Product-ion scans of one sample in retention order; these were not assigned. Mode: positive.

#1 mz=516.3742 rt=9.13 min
HIGH (25-100%) at m/z 98.9843 84.0434 431.3508 435.3615.
MID (5-25%) at m/z 513.3817 314.2399 513.5163 334.2751 376.2028 503.3400 514.3906 106.0812 225.0940 115.0702 395.8237 495.4255 283.2629 258.1963 427.2728 233.1930 415.0359 476.4194.

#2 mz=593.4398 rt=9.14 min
HIGH (25-100%) at m/z 117.0906 175.1317 310.3167 233.1726 590.4142.
MID (5-25%) at m/z 591.3672 590.5560 590.0620 273.1893 115.0786 244.1651 101.0960 349.2601 591.4148 184.2126 186.1255 371.2314 133.1019 366.2628 213.1107 227.9328 262.1977.

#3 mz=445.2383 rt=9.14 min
HIGH (25-100%) at m/z 445.2431 443.3317.
MID (5-25%) at m/z 399.2302 98.9856 121.1032 429.0926 157.1216 442.4328 205.1122 245.2236 341.0117 383.1948 312.1647 246.1305 400.2362 442.4019 384.0402 301.2919.

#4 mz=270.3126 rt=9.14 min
HIGH (25-100%) at m/z 196.8770 85.1009 195.1835 247.1537 165.1673 144.0943 135.1147 251.1752 215.1323.

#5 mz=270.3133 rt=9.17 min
HIGH (25-100%) at m/z 270.3147.
MID (5-25%) at m/z 175.1112 83.0855 153.1431 230.2443 252.2239 192.1365 212.2033 135.1184.

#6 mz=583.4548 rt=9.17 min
HIGH (25-100%) at m/z 583.4523 117.0890.
MID (5-25%) at m/z 282.2741 186.1248 108.0855 175.1451 272.1788 267.8510 178.1596 563.5510 313.0874 581.3248 581.9199 262.1866 487.3301 519.4236 120.9965 183.2153 291.2178 312.2092 204.1539 217.9210.

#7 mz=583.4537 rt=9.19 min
HIGH (25-100%) at m/z 583.4524 117.0904.
MID (5-25%) at m/z 581.4155 581.9194 175.1301 581.4625 282.2813 535.5138 176.1358 558.0227 314.3007 89.0554 286.7031 581.2589 173.1176 99.0793 107.0470 90.9809 200.1194 308.3028 101.0911 140.1160.

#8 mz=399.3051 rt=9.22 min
HIGH (25-100%) at m/z 399.3067.
MID (5-25%) at m/z 125.1405 200.2031 210.1318 397.2487 243.0943 139.1100 107.0791 208.9147 361.2658.

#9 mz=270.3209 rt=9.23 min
HIGH (25-100%) at m/z 178.0269 139.1102 226.2577 251.2024 214.1355 252.1873 125.1355 165.0831 144.0846.

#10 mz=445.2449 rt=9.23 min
HIGH (25-100%) at m/z 445.2398 443.3322.
MID (5-25%) at m/z 341.1868 149.0224 259.1211 140.9657 151.0736 401.2592 245.8454 431.0882 400.2500 411.0880 123.0293 399.2179 443.1608 219.1211 243.2845 271.2393.
LOW (0-5%) at m/z 442.2767 189.0583 285.1613 429.0949.

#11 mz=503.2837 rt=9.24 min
HIGH (25-100%) at m/z 503.2776 501.3366.
MID (5-25%) at m/z 456.3497 482.4307 117.0882 185.1337 500.3575 485.3047 501.2545 118.0925 180.0692 203.1705 411.2614 334.0882 340.1341 458.2950 500.4548 457.3090 109.0974 190.8997 447.3624.
LOW (0-5%) at m/z 385.2619.

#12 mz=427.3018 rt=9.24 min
HIGH (25-100%) at m/z 427.3069.
MID (5-25%) at m/z 165.0896 416.3001 129.0725 80.9470 147.0681 98.9821 181.0865 279.2317 425.3255 425.4755.
LOW (0-5%) at m/z 212.0674 425.2070 149.1312 233.1711 217.2011.

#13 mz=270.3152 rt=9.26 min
HIGH (25-100%) at m/z 85.0995 211.1713 96.0885 111.1126 95.0104 143.0875 252.1938 179.9733 188.1070.

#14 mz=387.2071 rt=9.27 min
HIGH (25-100%) at m/z 385.2535 341.1941.
MID (5-25%) at m/z 97.0996 201.0693 285.0051 367.3257 361.8209 371.2353 239.1135 339.3394 100.0824 149.1311 225.1084 385.3459 297.0838 324.3304 195.0741 295.1844.

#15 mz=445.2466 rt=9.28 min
HIGH (25-100%) at m/z 445.2463 443.3393.
MID (5-25%) at m/z 191.0679 189.1275 399.2321 206.0934 161.0962 443.4803 149.0399 357.1882 443.2331 190.0122 393.2740 408.2340 109.0949 429.0959.

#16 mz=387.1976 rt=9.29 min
HIGH (25-100%) at m/z 387.1983 385.2552.
MID (5-25%) at m/z 385.2900 122.0617 385.3567 227.1952 234.1087 370.3105 385.1875 141.0488 225.0460 283.1518 283.2641 238.2153 371.2261 223.0037 210.0235 385.3325.
LOW (0-5%) at m/z 299.0625.

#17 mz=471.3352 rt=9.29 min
HIGH (25-100%) at m/z 471.3302.
MID (5-25%) at m/z 226.2179 263.1522 208.1186 469.3916 285.2368 363.1577 233.2207 469.3415 249.0634 446.2851.
LOW (0-5%) at m/z 429.2310 175.0628 192.0869 411.1448 424.7331 410.3304 171.0181 284.8164 450.4454 468.5495.

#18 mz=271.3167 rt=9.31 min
HIGH (25-100%) at m/z 256.7307 85.1036 269.1920 196.1293.

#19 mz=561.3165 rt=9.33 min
HIGH (25-100%) at m/z 561.3248 559.3815 282.2793 124.0870 310.3086.
MID (5-25%) at m/z 309.3297 299.3024 327.3383 559.5173 283.2888 311.3344 124.1290 108.0884 233.1807 405.3756 138.0894 143.1053 281.2953 307.1091 395.1659 125.0654 515.3154.

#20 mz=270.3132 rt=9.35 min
HIGH (25-100%) at m/z 270.3167.
MID (5-25%) at m/z 98.1034 213.1365 197.9904 139.0961.

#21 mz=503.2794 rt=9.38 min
HIGH (25-100%) at m/z 503.2827.
MID (5-25%) at m/z 501.3521 501.3047 204.1533 457.2797 267.1743 230.0875 190.8858 273.0909 125.0821 419.1443 204.0751 500.2482 500.3576.
LOW (0-5%) at m/z 417.2205 431.3145 483.3628 399.2314 387.3933 459.3405.

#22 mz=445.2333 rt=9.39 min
HIGH (25-100%) at m/z 443.3364 445.2383.
MID (5-25%) at m/z 399.2298 245.8851 121.0940 402.3214 165.0546 320.8479 121.0282 265.2131 385.2753 427.3647 225.0462 341.1948 181.0720.
LOW (0-5%) at m/z 243.0833 234.9503 400.2347.

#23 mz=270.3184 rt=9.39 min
HIGH (25-100%) at m/z 202.1506 251.1839 226.2520 242.3009 123.1147 142.0814 235.1105 215.1873 203.0846 114.0902.

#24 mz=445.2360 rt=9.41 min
HIGH (25-100%) at m/z 443.3312.
MID (5-25%) at m/z 354.2421 399.2268 81.0283 327.2572 390.0774 400.2408 421.7754 425.2993 431.0742 443.2380 442.4319.
LOW (0-5%) at m/z 341.1620 401.2404 263.2740 430.0808.

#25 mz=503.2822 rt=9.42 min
HIGH (25-100%) at m/z 503.2821.
MID (5-25%) at m/z 457.2754 501.3800 99.0825 183.8935 457.2404 315.1390 501.3125.
LOW (0-5%) at m/z 117.0909 301.1160 111.0419 308.3064 417.2980 243.1791 319.1289 268.2968 458.2925.

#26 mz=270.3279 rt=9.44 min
HIGH (25-100%) at m/z 83.0816 113.1274 85.1013 123.0858 108.0794 229.0692 252.1573.

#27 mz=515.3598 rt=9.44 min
HIGH (25-100%) at m/z 515.3572 84.0431 98.9815.
MID (5-25%) at m/z 435.3623 411.2659 201.0495 182.9433 158.1161 181.9782 468.4024 512.5174 469.3131 119.0679 293.2444 513.3408 512.4208 312.3120 513.2232.
LOW (0-5%) at m/z 177.1130 225.0186 89.0528 288.1135.

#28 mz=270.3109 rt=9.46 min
HIGH (25-100%) at m/z 156.1401 171.0125 218.8643 99.1164 114.9418.

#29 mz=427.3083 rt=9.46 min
HIGH (25-100%) at m/z 427.3052.
MID (5-25%) at m/z 327.2159 425.2870 336.3210.
LOW (0-5%) at m/z 193.1206 89.0596 97.1030 425.2549 176.0863 141.0967 263.3238 425.4890 336.1716 208.9138 319.2863 165.0908 391.2349 408.4193 425.1918 90.9777.

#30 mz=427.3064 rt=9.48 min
HIGH (25-100%) at m/z 427.3011.
MID (5-25%) at m/z 127.1077 117.0929 299.2747 190.9073 85.0294 149.1234 425.3825 164.0848 165.0918 175.1341 283.2653 133.9689 261.1882 365.1557.
LOW (0-5%) at m/z 151.0730 199.1654 263.9164 410.4190 425.4822 90.9726.

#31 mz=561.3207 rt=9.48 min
HIGH (25-100%) at m/z 559.3809 124.0870 282.2773.
MID (5-25%) at m/z 310.3062 515.3232 559.5022 84.0419 283.2813 559.5540 327.3406 519.4551 118.0894 299.3047 154.9920 161.1352 457.2766 83.0838 265.2750 299.1493 391.0869 268.1685 283.2605.

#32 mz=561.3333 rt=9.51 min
HIGH (25-100%) at m/z 559.3801 561.3250 124.0861.
MID (5-25%) at m/z 559.5245 310.3158 282.2807 87.0427 327.3340 514.5070.
LOW (0-5%) at m/z 287.2646 376.7611 125.0866 558.5269 218.1463 311.3199 366.2433 75.0424 299.1365 126.0964 201.0471 457.2740 334.8495.

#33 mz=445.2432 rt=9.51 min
HIGH (25-100%) at m/z 445.2435 443.3301.
MID (5-25%) at m/z 285.1311 341.2057 355.4195 151.1354.
LOW (0-5%) at m/z 107.9661 225.0490 127.0690 165.0744 399.2393 221.1947 98.9831 242.2845 194.1187 360.0029 429.3765 400.9131.

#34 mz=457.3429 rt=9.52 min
HIGH (25-100%) at m/z 457.3450.
MID (5-25%) at m/z 289.1496 455.3385 454.5250 231.0812 400.7355 439.1215 177.0916 436.4014 311.1871 191.0848 205.0453 245.2191 314.2020.
LOW (0-5%) at m/z 454.4156 158.0717 411.2717 455.2423 369.2240 130.9195 177.1135 378.9781.

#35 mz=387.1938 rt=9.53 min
HIGH (25-100%) at m/z 387.1982 385.2607.
MID (5-25%) at m/z 332.1498 205.0763 341.1874 322.3279 145.0519.
LOW (0-5%) at m/z 123.1180 131.0648 342.1903 367.3418 183.1111 385.1844 329.1465 343.1987.

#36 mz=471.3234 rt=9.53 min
HIGH (25-100%) at m/z 471.3271.
MID (5-25%) at m/z 468.4346 229.1248 468.5514 85.0993 363.1470 224.1012.
LOW (0-5%) at m/z 190.9009 98.9802 469.4041 435.3539 424.3225 469.3136.

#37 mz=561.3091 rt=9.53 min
HIGH (25-100%) at m/z 559.3837 282.2798 124.0848 310.3081 559.5119.
MID (5-25%) at m/z 515.3271 283.2905 309.3250 497.3781 515.2324 81.0299 543.4539 374.2248 261.0043 312.3029 413.2950 237.1171 309.2319 125.0879 181.1007 247.8319 284.7936.

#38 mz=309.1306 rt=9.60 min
HIGH (25-100%) at m/z 309.1330.
MID (5-25%) at m/z 99.0812 127.1491 171.0818 121.0602 85.1006 187.1686 109.1002 207.1372 181.0774 213.1039 283.1743 307.1860 123.1162 236.9605.

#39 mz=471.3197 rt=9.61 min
HIGH (25-100%) at m/z 471.3253.
MID (5-25%) at m/z 84.0885 364.1621 469.3432 146.0822 251.0421 283.1707 423.3692 243.1192 401.1388.
LOW (0-5%) at m/z 361.1906 413.2915 427.2563 425.3256 284.8173 468.3845 372.3658.

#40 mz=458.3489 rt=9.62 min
HIGH (25-100%) at m/z 458.3482 142.9403.
MID (5-25%) at m/z 289.1642 399.4065 264.0612 308.8562 298.0896 455.3276 152.9987 290.9586 366.0840 190.8992 456.4586 99.0822 280.1358 415.2024 225.0291 223.2853.

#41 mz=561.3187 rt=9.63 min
HIGH (25-100%) at m/z 559.3813 561.3222 282.2782 124.0866.
MID (5-25%) at m/z 125.0912 559.5245 515.3179 190.8993 310.3049 515.2845 313.1987 559.1354 283.2843 327.3535 226.1519 436.3860.
LOW (0-5%) at m/z 363.1655 279.2285 411.4026 137.0083 328.3372 344.3274.

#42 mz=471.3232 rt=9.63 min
HIGH (25-100%) at m/z 471.3283.
MID (5-25%) at m/z 284.1878 469.2411 89.0581 107.0645 127.1451 283.1748 166.0941 295.1429.
LOW (0-5%) at m/z 300.1765 133.1012 468.4097 468.5545 468.3190 98.9841 306.8140 352.3074 469.3055 469.3681 101.0582.

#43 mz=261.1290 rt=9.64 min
HIGH (25-100%) at m/z 261.1313.
LOW (0-5%) at m/z 259.2886 234.3809.

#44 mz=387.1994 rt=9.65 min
HIGH (25-100%) at m/z 387.1976 385.2573.
MID (5-25%) at m/z 385.2897 341.1905 252.0927 184.8892.
LOW (0-5%) at m/z 372.4435 339.3179 339.3433 225.0409 371.2335.

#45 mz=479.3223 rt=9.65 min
HIGH (25-100%) at m/z 98.9837 479.3256.
MID (5-25%) at m/z 436.3638 435.3698 116.9957 437.3704 267.1695 87.0416 268.2657 465.3781 119.0910 100.9882.
LOW (0-5%) at m/z 80.9434 103.0048 293.1338 285.1873 159.1528 308.1151 476.7880 177.1099 251.0941 326.3471.

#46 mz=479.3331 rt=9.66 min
HIGH (25-100%) at m/z 98.9836.
MID (5-25%) at m/z 435.3611 87.0441 267.1815 121.1041 436.3580 477.2819 311.1363 321.1383 465.3739 476.2919 123.1183 181.9457 361.1591 268.1597 309.2115.
LOW (0-5%) at m/z 284.2671 268.1780 197.1236 124.9368 267.1561 377.1929.

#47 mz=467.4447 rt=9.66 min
HIGH (25-100%) at m/z 239.1536 403.4367 83.0890 278.2892 323.2862 135.1196 180.9208 378.6931 422.2870 429.3153 413.4038 153.1607 96.0873 247.2395 249.2160 450.4098 193.0746 353.2182 465.0118 126.0918 449.4364 414.4301.

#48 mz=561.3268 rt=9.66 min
HIGH (25-100%) at m/z 561.3281 559.3813 310.3102 282.2789 515.3153.
MID (5-25%) at m/z 124.0852 559.5320 264.2663 327.3343 175.1542 438.3522 559.4637 195.0939.
LOW (0-5%) at m/z 145.0870 558.3019 117.0934 129.0996 255.1204 359.1993 363.1838 521.8849 135.1180.

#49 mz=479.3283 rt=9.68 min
HIGH (25-100%) at m/z 98.9840 479.3261.
MID (5-25%) at m/z 267.1680 435.3572 116.9954 215.1524 436.3629 387.2946 113.1375.
LOW (0-5%) at m/z 141.1682 477.2785 76.9987 477.4170 175.1820 239.1482 239.0304 268.1880 283.1682 190.9133 275.2768 242.2820 463.8092.

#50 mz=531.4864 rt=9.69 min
HIGH (25-100%) at m/z 531.4844.
MID (5-25%) at m/z 529.3777 87.0433.
LOW (0-5%) at m/z 295.1418 475.2107 183.1744 382.2380 459.3416 198.1530 400.2408 184.0740 266.2828 517.2911 528.3860 373.8282 404.8258 190.8979 529.3239 528.5281 198.9028 100.0766 164.9259.

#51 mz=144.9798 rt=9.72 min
HIGH (25-100%) at m/z 121.9656.
MID (5-25%) at m/z 144.9808 131.9591.
LOW (0-5%) at m/z 123.9649 87.0181 103.9538.

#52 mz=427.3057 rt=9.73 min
HIGH (25-100%) at m/z 427.3013.
MID (5-25%) at m/z 90.9754 176.1719.
LOW (0-5%) at m/z 97.0997 209.1374 195.2108 336.3228 365.2337 231.1733 253.1935 311.2950 425.4658.

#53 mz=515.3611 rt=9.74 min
HIGH (25-100%) at m/z 515.3549.
MID (5-25%) at m/z 98.9823 84.0440 469.3137 309.1077 131.0939 190.9114 87.0496 284.2744.
LOW (0-5%) at m/z 495.3742 513.1654 213.0567 264.8936 81.0276 275.2006 299.0679 208.9142 512.2877 267.1706 158.9513 282.8709 513.3309.

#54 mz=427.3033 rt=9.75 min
HIGH (25-100%) at m/z 427.3063.
MID (5-25%) at m/z 90.9758 133.0951 184.8891 279.2172 86.1031 425.3580 344.9714.
LOW (0-5%) at m/z 109.1018 156.1322 242.1006 362.9378 216.9633 165.0989 379.3332 324.1129 150.1417 177.0905 425.2922 357.1485 336.3308 395.1227.

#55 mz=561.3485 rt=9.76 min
HIGH (25-100%) at m/z 559.3809.
MID (5-25%) at m/z 559.5156 124.0852 282.2771 310.3120 327.3355.
LOW (0-5%) at m/z 504.9061 383.0112 208.9178 183.1735 118.9800 558.5152 185.1200 298.3416 312.3358 371.2404 311.3178 125.0864 395.2455 397.0073 378.0055 98.9825.

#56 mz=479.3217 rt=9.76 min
HIGH (25-100%) at m/z 98.9838 479.3217.
MID (5-25%) at m/z 477.4336 436.3610 165.0950 476.4318 435.3648 446.1740 124.9371.
LOW (0-5%) at m/z 95.0861 292.2205 410.9326 267.1687 441.3652 477.2798 460.2728 360.2400 337.2405 475.7631 190.9016 246.2227 311.1323.

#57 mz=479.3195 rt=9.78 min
HIGH (25-100%) at m/z 98.9827 479.3243.
MID (5-25%) at m/z 435.3625 267.1671 477.3939 477.4405 419.2149 476.3337 116.9954 460.8966.
LOW (0-5%) at m/z 476.2869 164.0556 215.1842 415.1231 459.7331 447.2207 194.2013 142.9456.

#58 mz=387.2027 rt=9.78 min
HIGH (25-100%) at m/z 387.2006 385.2545.
MID (5-25%) at m/z 341.1906 385.2995 339.3454 385.2158 283.1509 284.2902 299.3082.
LOW (0-5%) at m/z 87.0437 218.9212 341.0983 225.0511 342.1343 80.9574 327.3044 368.2829 91.0525 82.9438 306.0284 252.8787 385.3409.

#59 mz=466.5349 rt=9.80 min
HIGH (25-100%) at m/z 466.5378.
MID (5-25%) at m/z 239.1469 141.1134 237.2469 446.3201 205.2015 453.1161 137.1343 451.2803 300.0725 449.3268.
LOW (0-5%) at m/z 205.1092 347.2097 177.1092 190.8981 151.0982 161.0717 98.8831 133.0839 328.1006.

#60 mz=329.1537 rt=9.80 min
HIGH (25-100%) at m/z 327.2162 283.1494 310.0663 133.9800 79.0010 293.2126 158.9653 286.9205 147.0464 263.8885 327.2859 155.0212 90.9765 224.9827 249.9260 327.1693 327.3807 126.0628 247.1729 99.0203 188.0745 282.9109.

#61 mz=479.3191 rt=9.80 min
HIGH (25-100%) at m/z 479.3239 98.9838 311.1376.
MID (5-25%) at m/z 435.3547 267.1743 436.3727 476.9926 133.9818 85.0996 401.0656 431.3712 289.1978.
LOW (0-5%) at m/z 243.9919 113.1308 205.0300 385.8143 422.3248 459.2677 476.3798 269.1745 116.9943 172.0719.

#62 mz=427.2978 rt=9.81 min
HIGH (25-100%) at m/z 427.3015.
MID (5-25%) at m/z 425.2169.
LOW (0-5%) at m/z 357.1208 425.1708 425.4633 239.1490 169.9922 168.1389 243.2415 257.0997 425.3245.

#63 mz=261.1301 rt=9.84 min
HIGH (25-100%) at m/z 261.1310.
MID (5-25%) at m/z 189.0966 164.8116 152.0817 203.1284 220.1769 245.1129.
LOW (0-5%) at m/z 259.3200 215.1198.

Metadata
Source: Homo sapiens
MS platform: maXis
Study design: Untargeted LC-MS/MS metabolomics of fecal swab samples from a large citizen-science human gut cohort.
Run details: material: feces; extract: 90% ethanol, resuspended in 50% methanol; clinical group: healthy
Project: AmericanGut3K dataset
Repository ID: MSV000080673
